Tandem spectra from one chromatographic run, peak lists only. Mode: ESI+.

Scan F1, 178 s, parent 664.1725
strong (>30%): 437.152 566.194
medium (5-30%): 155.087 175.058 177.035 209.008 231.043 254.063 259.110 293.100 294.104 325.098 335.083 351.070 359.105 432.094 438.151 439.152 446.144 503.158 535.125 536.128 548.180 549.211 567.196 568.186 589.138 664.169

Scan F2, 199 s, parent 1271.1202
strong (>30%): 350.114 351.121
medium (5-30%): 106.070 114.006 160.048 276.157 321.050 334.087 348.107 349.711 366.114 372.094 388.075 426.139 723.267 823.328 835.131 895.026 907.128 922.016 923.008 1025.886 1039.466 1088.626 1092.670 1092.769 1187.098 1219.756

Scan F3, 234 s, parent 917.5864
strong (>30%): 80.959 138.065 204.096 224.152 339.190 363.139 396.153 412.218 568.377 591.961 594.266 635.292 640.860 654.906 676.958 702.105 709.525 716.053 717.719 747.780 750.784 789.172 811.531 821.306 860.769 867.419 892.502 915.807

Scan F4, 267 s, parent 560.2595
strong (>30%): 560.262
medium (5-30%): 116.996 126.027 133.982 143.127 148.014 234.159 239.147 291.137 304.078 337.256 346.762 350.161 361.099 407.192 417.127 459.259 471.178 480.269 492.213 499.282 501.394 504.215 512.228 518.310 524.236 541.120 557.244

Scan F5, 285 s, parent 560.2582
strong (>30%): 560.262
medium (5-30%): 142.087 153.136 157.100 158.090 181.060 184.076 193.105 223.114 223.979 229.140 265.199 269.946 283.027 308.161 327.005 332.865 336.148 338.162 355.284 381.079 407.168 504.278 513.326 539.235 554.253 556.239 558.261

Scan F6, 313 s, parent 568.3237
strong (>30%): 184.078
medium (5-30%): 86.105 104.114 127.037 166.066 169.025 171.057 185.114 185.885 186.112 192.118 193.089 210.093 221.127 232.844 248.069 256.094 262.049 268.996 296.195 304.959 325.952 350.794 356.247 370.394 551.248 552.326 560.207

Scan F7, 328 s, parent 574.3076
strong (>30%): 184.077
medium (5-30%): 124.161 125.004 147.085 163.161 175.105 180.114 184.027 185.081 187.101 193.111 211.130 211.150 241.103 259.109 265.021 282.980 317.070 337.187 349.069 384.037 397.159 410.017 412.052 417.201 461.182 513.204 515.179

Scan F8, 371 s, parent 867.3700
strong (>30%): 453.165 454.170
medium (5-30%): 437.192 455.170 456.185
weak (<5%): 438.195

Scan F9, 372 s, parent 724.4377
strong (>30%): 437.191 438.195
medium (5-30%): 147.034 187.019 242.896 245.045 278.059 321.204 373.159 389.044 391.144 392.935 399.209 401.177 420.219 433.852 439.195 440.994 449.197 453.171 461.109 556.351 575.068 577.005 595.783 628.954 681.153 721.472

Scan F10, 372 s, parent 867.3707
strong (>30%): 453.166
medium (5-30%): 437.193 438.195 454.168 455.168
weak (<5%): 393.310 453.218 486.151

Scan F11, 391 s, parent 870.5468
strong (>30%): 542.322
medium (5-30%): 483.248 484.250 543.324 544.325

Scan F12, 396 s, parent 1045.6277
strong (>30%): 520.338 542.319
medium (5-30%): 104.114 120.089 167.072 184.076 197.156 230.086 275.939 355.025 504.743 521.340 522.183 522.343 523.160 524.259 524.584 543.322 543.373 544.340 545.358 568.346 588.161 590.316 591.326 624.426 629.289 1040.666

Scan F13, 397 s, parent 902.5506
strong (>30%): 542.319 566.323
medium (5-30%): 74.008 86.103 104.114 184.076 214.881 292.152 309.076 392.248 399.047 483.251 499.198 515.134 520.350 541.773 543.322 545.339 564.710 565.390 566.394 567.319 568.329 568.769 577.503 590.323 591.337 644.186

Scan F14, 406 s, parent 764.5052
strong (>30%): 313.275 314.277 333.208 436.281 454.294 455.295
medium (5-30%): 95.094 124.998 155.014 156.013 174.984 184.078 216.063 216.089 217.078 237.833 261.043 274.887 282.282 285.155 321.881 393.237 413.268 437.280 493.366 623.497 629.289 667.326

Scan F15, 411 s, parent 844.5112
strong (>30%): 117.097 518.318 519.325
medium (5-30%): 98.870 104.115 175.133 184.076 213.122 219.212 315.194 323.245 329.197 362.310 402.206 416.255 425.894 429.215 430.266 432.222 459.246 465.345 485.266 502.267 523.327 537.397 544.341 581.331 640.261

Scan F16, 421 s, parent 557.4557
strong (>30%): 557.452
medium (5-30%): 83.096 111.123 113.067 119.087 123.121 167.154 173.138 197.134 199.151 209.130 229.863 244.208 246.981 257.244 266.229 289.225 293.226 300.122 305.244 345.268 346.270 395.291 425.053 428.054 521.429 540.456 554.304

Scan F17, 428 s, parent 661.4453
strong (>30%): 184.075 317.209 318.211 349.235 367.221 661.446
medium (5-30%): 56.907 120.095 129.104 195.135 196.105 205.128 237.079 239.097 253.160 269.104 316.186 337.095 341.258 345.254 347.070 350.239 351.182 368.218 369.236 370.203 392.844 426.078

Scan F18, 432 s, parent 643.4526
strong (>30%): 317.208 318.212 349.235
medium (5-30%): 184.084 206.089 242.283 281.344 286.125 295.259 298.849 305.209 314.347 315.133 317.272 318.257 319.233 326.106 341.306 347.181 348.219 349.132 350.235 351.196 352.344 355.178 366.171 369.190 585.279

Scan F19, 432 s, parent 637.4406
strong (>30%): 184.077 317.207 343.225
medium (5-30%): 95.090 109.110 179.075 185.076 191.072 197.089 211.067 265.192 293.204 295.225 316.207 318.216 323.320 325.208 340.215 344.221 344.314 345.205 346.204 367.223 369.182 371.106 493.364 523.359 543.036

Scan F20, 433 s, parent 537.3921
strong (>30%): 537.394
medium (5-30%): 95.088 153.092 173.080 184.074 200.157 225.138 235.058 242.289 251.166 257.755 264.145 264.196 279.195 291.252 309.195 321.243 323.055 341.288 352.259 365.171 369.202 374.107 397.175 401.206 409.048 437.969 504.372

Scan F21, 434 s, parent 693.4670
strong (>30%): 184.077 349.233 350.237 365.210
medium (5-30%): 133.096 186.992 195.099 228.089 271.126 304.803 317.192 343.234 345.232 346.108 351.155 351.180 351.243 359.123 361.183 366.204 367.222 369.187 375.234 375.261 393.195 397.236 463.332 513.016

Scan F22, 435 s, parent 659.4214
strong (>30%): 184.075 317.207 341.208 343.223 365.208 367.226
medium (5-30%): 54.969 146.989 295.232 313.214 318.211 318.272 325.208 338.257 339.189 340.193 342.211 349.215 363.199 363.250 364.781 365.150 365.251 366.215 369.204 369.244 390.206 616.161

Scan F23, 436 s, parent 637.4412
strong (>30%): 317.209 341.208
medium (5-30%): 318.212 342.211 343.223 344.234

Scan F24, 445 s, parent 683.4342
strong (>30%): 683.438
medium (5-30%): 89.068 121.073 133.089 151.116 154.028 184.075 252.204 263.067 302.143 304.831 321.176 325.067 335.128 336.301 337.184 349.203 361.187 363.291 365.209 373.266 374.250 413.256 424.161 495.466 637.795 658.171 675.247

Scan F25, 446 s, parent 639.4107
strong (>30%): 639.408
medium (5-30%): 107.059 121.108 126.067 131.095 147.116 163.078 164.934 184.080 233.196 237.116 267.057 298.163 323.117 323.217 324.211 341.259 349.270 358.879 363.256 364.238 365.205 395.177 473.148 477.221 542.204 555.318 565.405

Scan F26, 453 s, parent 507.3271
strong (>30%): 507.330
medium (5-30%): 93.942 115.042 142.064 143.020 143.068 180.066 184.080 205.063 223.094 235.128 255.132 258.122 299.740 336.345 355.134 359.255 367.316 381.188 387.211 437.990 454.161 459.178 463.533 473.554 503.346 505.341 505.386

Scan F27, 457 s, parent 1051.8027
strong (>30%): 537.394 538.398
medium (5-30%): 164.920 249.901 268.843 293.175 341.210 367.222 385.878 389.209 401.138 431.140 449.277 497.995 509.321 516.438 537.137 539.394 633.389 674.311 685.138 722.973 727.304 760.373 795.398 828.556 930.567 1015.814

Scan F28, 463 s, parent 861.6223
strong (>30%): 184.074 347.217 537.396 539.396
medium (5-30%): 104.113 192.112 207.997 258.118 302.178 302.838 345.025 348.222 349.262 350.366 351.252 383.189 392.840 395.251 456.142 470.233 502.935 524.269 537.498 538.107 538.399 722.346 738.443 738.487

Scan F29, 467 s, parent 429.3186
strong (>30%): 165.096 324.326 429.317
medium (5-30%): 95.088 111.083 125.102 128.110 129.075 131.088 137.104 142.951 143.087 151.080 163.075 179.004 197.017 201.004 213.111 293.213 326.329 331.253 338.334 346.090 389.205 395.211 405.153 413.276 413.312

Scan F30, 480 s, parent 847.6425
strong (>30%): 184.074 537.393 538.399
medium (5-30%): 87.052 157.905 173.038 203.131 332.966 333.239 535.282 539.400 540.413
weak (<5%): 125.000 137.992 225.881 313.210 336.116 367.188 373.338 425.205 430.389 440.836 521.174 534.827 536.815 586.528 735.454 825.532

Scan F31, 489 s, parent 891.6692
strong (>30%): 537.398 538.400
medium (5-30%): 100.079 161.134 164.951 179.009 184.079 263.899 265.876 345.905 346.360 347.219 375.260 377.298 378.325 379.220 379.339 387.032 535.021 535.118 539.209 539.399 627.531 697.080 709.473 744.448 830.591 837.525

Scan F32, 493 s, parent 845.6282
strong (>30%): 331.224 537.392 538.396
medium (5-30%): 104.114 119.093 131.054 139.115 184.077 184.144 203.005 214.104 233.011 295.809 308.294 329.165 332.228 333.228 419.185 429.841 478.329 485.766 496.338 537.459 537.857 538.465 539.398 540.386 646.317

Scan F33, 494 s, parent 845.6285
strong (>30%): 331.224 537.394 538.401
medium (5-30%): 138.060 140.069 145.012 180.908 184.076 217.102 284.883 309.242 331.159 331.286 332.226 334.168 437.192 463.119 472.993 490.166 518.230 519.140 651.452 687.482 783.442 793.523 797.094 826.498 843.980

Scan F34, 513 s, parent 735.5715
strong (>30%): 184.075 379.282
medium (5-30%): 380.285
weak (<5%): 185.079 186.085 379.350

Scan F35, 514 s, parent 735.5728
strong (>30%): 184.076 379.283
medium (5-30%): 66.915 87.052 125.007 185.079 214.011 220.023 290.148 380.288 381.301 537.419
weak (<5%): 95.055 177.113 182.016 256.108 314.284 357.152 367.282 373.231 374.273 376.676 377.189 377.263 377.788 407.273 564.271 719.905

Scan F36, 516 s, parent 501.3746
strong (>30%): 501.376
medium (5-30%): 105.077 115.121 163.096 171.120 201.109 242.107 250.172 290.971 301.215 315.187 327.127 329.151 335.256 337.231 338.997 340.279 375.693 380.261 382.108 389.931 394.083 411.496 441.250 441.292 443.344 471.243 483.255

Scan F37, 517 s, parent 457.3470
strong (>30%): 457.350
medium (5-30%): 82.102 89.068 122.075 122.110 123.054 149.139 157.110 173.041 177.110 206.155 209.082 217.122 221.189 265.251 322.770 327.303 335.205 343.207 350.675 358.314 400.279 401.314 411.238 413.260 414.335 415.283 421.149

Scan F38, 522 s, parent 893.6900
strong (>30%): 537.392
medium (5-30%): 134.105 172.054 267.138 302.096 317.057 331.289 338.316 349.333 376.288 377.228 377.262 377.292 378.315 411.214 457.889 523.142 529.714 537.473 538.396 539.391 555.387 584.715 631.955 652.081 805.612 828.540 878.638

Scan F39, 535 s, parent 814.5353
strong (>30%): 184.076
medium (5-30%): 130.077 163.124 164.929 166.067 185.080 186.023 188.084 237.175 268.202 339.243 343.304 360.082 387.173 397.243 429.780 432.988 439.228 508.292 537.399 538.403 549.277 630.479 657.516 671.497 673.522 691.524 771.506

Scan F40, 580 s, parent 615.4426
strong (>30%): 615.445
medium (5-30%): 93.074 115.080 140.076 144.085 206.889 214.139 215.100 245.173 247.128 247.197 261.184 263.135 277.136 282.075 288.164 303.202 305.175 325.164 329.129 347.222 351.186 418.144 426.292 573.397 611.868 612.360 613.561

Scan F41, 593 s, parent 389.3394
strong (>30%): 149.028
medium (5-30%): 101.068 102.101 113.000 113.091 121.043 123.067 136.128 150.036 150.065 160.101 163.073 167.037 167.977 168.078 179.145 184.891 191.179 201.049 223.100 233.245 255.125 266.086 281.151 342.188 343.203 345.269 387.296

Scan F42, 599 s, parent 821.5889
strong (>30%): 184.075 821.596
medium (5-30%): 62.922 110.974 125.016 186.131 229.149 239.180 265.166 282.994 286.109 286.815 313.013 349.232 438.144 478.315 511.378 537.704 549.494 557.247 657.334 677.562 721.462 741.964 761.459 765.936 818.558 819.284

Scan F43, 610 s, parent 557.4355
strong (>30%): 557.436
medium (5-30%): 133.077 150.111 184.886 185.075 189.091 210.146 221.008 223.055 226.865 283.211 286.818 287.145 300.811 303.177 311.295 313.259 371.301 386.128 387.172 413.211 419.408 469.393 494.032 501.465 554.323 554.875 555.395

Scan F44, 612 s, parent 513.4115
strong (>30%): 513.410
medium (5-30%): 164.933 180.878 200.106 229.249 241.004 244.846 256.266 275.124 280.075 283.298 284.266 284.323 301.139 307.251 318.811 363.787 371.252 459.102
weak (<5%): 280.871 335.135 337.315 343.226 426.797 429.141 443.289 469.307 511.306

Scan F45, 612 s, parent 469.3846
strong (>30%): 469.386
medium (5-30%): 93.076 109.111 139.012 184.894 185.135 191.028 223.109 254.884 262.058 277.725 283.265 287.176 289.058 292.115 293.200 298.990 336.800 371.148 372.164 427.298 466.543 467.389
weak (<5%): 184.006 273.071 311.285 391.294 421.406

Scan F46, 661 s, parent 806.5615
strong (>30%): 184.077 806.565
medium (5-30%): 59.985 99.087 125.007 141.844 146.993 184.107 185.079 203.126 229.149 244.979 255.230 309.205 382.827 385.117 388.080 426.099 481.735 519.284 528.991 577.326 605.043 639.583 707.441 733.989 743.454 745.508

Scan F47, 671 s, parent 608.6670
strong (>30%): 282.318 520.575 608.666
medium (5-30%): 80.958 147.039 164.923 189.055 204.170 250.030 252.270 255.275 268.296 282.283 284.327 284.809 309.339 364.227 418.241 437.113 456.164 459.247 471.343 472.331 482.530 538.616 539.596 564.673 582.861

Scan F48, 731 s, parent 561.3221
strong (>30%): 559.379 559.517 561.324
medium (5-30%): 124.948 147.005 158.963 162.063 189.060 193.124 225.111 235.014 261.067 264.981 278.994 288.932 306.223 308.886 308.977 316.217 339.200 341.279 343.221 353.202 383.180 442.794 515.311 530.335 559.280

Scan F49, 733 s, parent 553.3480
strong (>30%): 550.622 551.631
medium (5-30%): 90.984 96.927 109.106 139.111 158.969 175.139 179.126 193.017 216.952 217.046 226.952 233.916 255.967 273.113 282.171 289.951 300.959 303.142 311.293 327.203 419.290 421.221 489.034 518.468 548.879 553.341

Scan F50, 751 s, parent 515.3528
strong (>30%): 515.349
medium (5-30%): 90.986 107.974 134.017 184.889 184.980 193.069 211.052 218.995 226.952 256.266 257.273 288.947 291.802 315.187 343.214 351.215 380.245 390.197 401.212 408.806 438.148 447.012 469.305 489.404 512.492 513.344 513.398

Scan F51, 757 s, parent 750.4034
strong (>30%): 709.377 710.379 711.375
medium (5-30%): 90.986 98.929 223.150 229.140 251.011 269.143 278.995 411.185 416.279 459.054 545.350 549.941 588.985 611.538 693.350 700.052 708.201 708.371 711.506 712.377 712.496 713.357 714.161 748.214 748.484

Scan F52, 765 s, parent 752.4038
strong (>30%): 709.380 711.381
medium (5-30%): 99.089 117.096 165.094 165.171 184.071 191.031 200.121 203.135 216.923 243.129 244.168 247.187 271.189 298.967 309.164 313.189 335.110 344.228 387.032 397.048 418.034 507.252 549.132 710.383 712.377 713.391

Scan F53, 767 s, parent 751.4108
strong (>30%): 709.382 710.384 711.381 712.389
medium (5-30%): 147.059 157.808 178.151 200.126 267.119 276.924 296.942 296.980 340.917 357.066 358.932 381.289 390.100 416.122 496.883 502.183 549.985 627.251 651.208 676.250 711.317 712.334 713.400 751.405

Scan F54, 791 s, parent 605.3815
strong (>30%): 537.392 539.396
medium (5-30%): 158.965 177.036 200.966 226.965 231.966 248.301 254.285 271.153 275.118 282.314 317.199 326.851 343.208 346.190 396.237 406.171 483.522 506.460 536.420 537.120 537.498 538.070 538.305 538.397 540.398 605.376

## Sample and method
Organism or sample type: Mus musculus
Mass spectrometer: maXis
Preparation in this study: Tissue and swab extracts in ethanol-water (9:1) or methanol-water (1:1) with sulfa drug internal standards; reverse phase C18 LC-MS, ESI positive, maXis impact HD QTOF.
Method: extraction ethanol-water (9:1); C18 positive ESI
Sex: female
Genotype: germ free
Extract: ethanol-water (9:1)
Health: healthy
Title: 3D Germ Free and Specific Pathogen Free Mice
